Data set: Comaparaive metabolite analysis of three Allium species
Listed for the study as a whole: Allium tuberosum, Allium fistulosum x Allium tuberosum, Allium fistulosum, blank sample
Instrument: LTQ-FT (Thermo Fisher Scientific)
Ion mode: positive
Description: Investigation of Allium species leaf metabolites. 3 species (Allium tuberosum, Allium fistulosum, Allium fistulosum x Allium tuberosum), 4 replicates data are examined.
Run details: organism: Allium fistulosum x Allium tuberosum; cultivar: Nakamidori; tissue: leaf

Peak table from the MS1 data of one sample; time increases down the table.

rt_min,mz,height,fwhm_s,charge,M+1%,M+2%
12.45,268.104,2.4e5,7,-,-,-
12.54,649.218,1.5e5,10,-,-,-
12.78,173.128,4.0e5,9,1,8,-
12.96,253.128,2.0e5,10,-,-,-
12.96,270.155,1.3e5,9,-,-,-
12.99,253.128,1.8e5,8,-,-,-
13.11,781.260,2.2e5,8,1,32,-
13.44,206.048,1.6e5,11,1,9,7
13.50,206.048,1.8e5,6,1,8,6
13.66,282.155,2.5e5,12,1,9,-
13.66,235.180,1.3e5,10,-,-,-
13.69,282.155,2.5e5,8,1,10,-
13.72,334.149,1.5e5,8,-,-,-
13.80,373.142,1.3e5,8,-,-,-
14.05,396.089,2.4e5,10,1,17,13
14.20,235.180,1.4e5,22,-,-,-
14.20,378.036,1.3e5,6,-,-,-
14.34,344.083,1.5e5,21,-,-,-
14.59,235.180,1.4e5,20,-,-,-
14.68,207.113,1.5e5,5,-,-,-
14.84,207.113,8.9e5,7,1,11,-
14.84,166.086,4.6e5,8,1,9,-
14.90,207.113,9.3e5,7,1,5,-
14.90,166.086,4.3e5,7,1,9,-
14.90,207.114,1.3e5,7,-,-,-
14.95,235.180,1.5e5,17,-,-,-
15.15,235.181,1.5e5,6,-,-,-
15.23,632.215,2.1e5,8,1,25,11
15.38,654.200,1.6e5,8,-,-,-
15.40,354.078,3.1e6,11,1,1,10
15.40,355.082,3.3e5,9,1,7,11
15.40,645.120,1.8e5,8,-,-,-
15.40,707.150,1.3e5,6,-,-,-
15.56,444.093,1.9e5,22,1,15,12
15.68,434.583,1.8e5,7,2,38,-
15.73,773.213,5.3e6,14,1,36,9
15.73,800.175,4.3e5,14,2,80,-
15.73,235.180,2.6e5,39,-,-,-
15.73,1186.279,1.8e5,12,2,114,-
15.76,434.584,1.9e5,16,-,-,-
15.79,873.204,1.4e5,13,2,85,-
15.82,919.274,8.5e5,13,1,50,15
15.82,235.181,2.4e5,6,1,15,-
16.11,235.181,1.5e5,7,-,-,-
16.19,235.180,1.7e5,12,-,-,-
16.34,194.030,3.5e5,10,-,-,-
16.34,235.057,2.3e5,14,-,-,-
16.40,859.214,5.5e5,10,1,37,12
16.40,235.180,1.7e5,18,-,-,-
16.54,554.110,1.6e5,18,-,-,-
16.57,415.117,2.3e5,9,1,22,-
16.63,329.134,1.5e5,14,1,17,-
16.69,312.108,2.3e5,11,1,23,-
16.96,444.092,1.4e5,14,-,-,-
16.99,235.181,1.6e5,9,-,-,-
17.12,235.180,1.8e5,34,-,-,-
17.17,235.181,1.8e5,12,-,-,-
17.20,205.098,4.4e5,11,1,11,-
17.22,336.150,1.5e5,8,2,38,-
17.27,205.097,1.3e6,9,1,12,-
17.27,246.124,3.9e5,6,1,12,-
17.32,246.123,3.4e5,11,1,14,-
17.32,1111.312,1.9e5,8,1,52,19
17.45,390.122,7.6e5,10,1,1,3
17.61,444.093,4.8e5,18,1,14,14
17.61,235.180,2.0e5,36,-,-,-
17.61,378.176,1.6e5,12,1,21,-
17.66,477.160,1.8e5,15,1,18,-
17.81,470.108,4.2e5,9,1,14,13
17.84,757.218,3.4e5,9,1,31,-
17.87,233.150,2.2e5,5,-,-,-
17.89,383.191,2.6e5,9,-,-,-
17.93,233.150,2.1e5,5,-,-,-
18.03,611.160,2.1e5,9,1,35,-
18.13,576.186,4.3e5,15,1,26,5
18.15,470.108,4.0e5,9,1,14,13
18.29,773.214,2.7e5,9,1,40,-
18.32,235.181,2.0e5,12,-,-,-
18.35,487.192,3.2e5,7,1,15,-
18.38,235.180,2.0e5,17,-,-,-
18.43,217.155,2.6e5,6,-,-,-
18.48,470.108,3.3e5,16,-,-,-
18.73,935.246,3.4e5,9,1,48,14
18.76,442.171,2.1e5,11,-,-,-
18.76,428.155,1.6e5,9,-,-,-
18.82,821.259,4.1e5,8,1,31,-
18.82,807.244,2.8e5,7,1,38,-
18.85,235.181,2.6e5,33,-,-,-
18.85,828.254,2.5e5,8,-,-,-
18.85,766.181,2.2e5,12,1,29,-
18.87,423.180,1.5e5,9,-,-,-
18.87,710.227,1.4e5,8,-,-,-
18.90,380.094,2.6e7,11,1,14,9
18.90,759.182,2.0e6,7,1,25,18
18.90,1138.273,6.9e5,7,1,55,31
18.90,802.268,3.8e5,8,1,32,-
18.90,782.248,3.0e5,9,1,33,-
18.90,736.207,2.2e5,9,1,23,-
18.90,777.197,1.8e5,11,-,-,-
18.90,1138.234,1.3e5,7,-,-,-
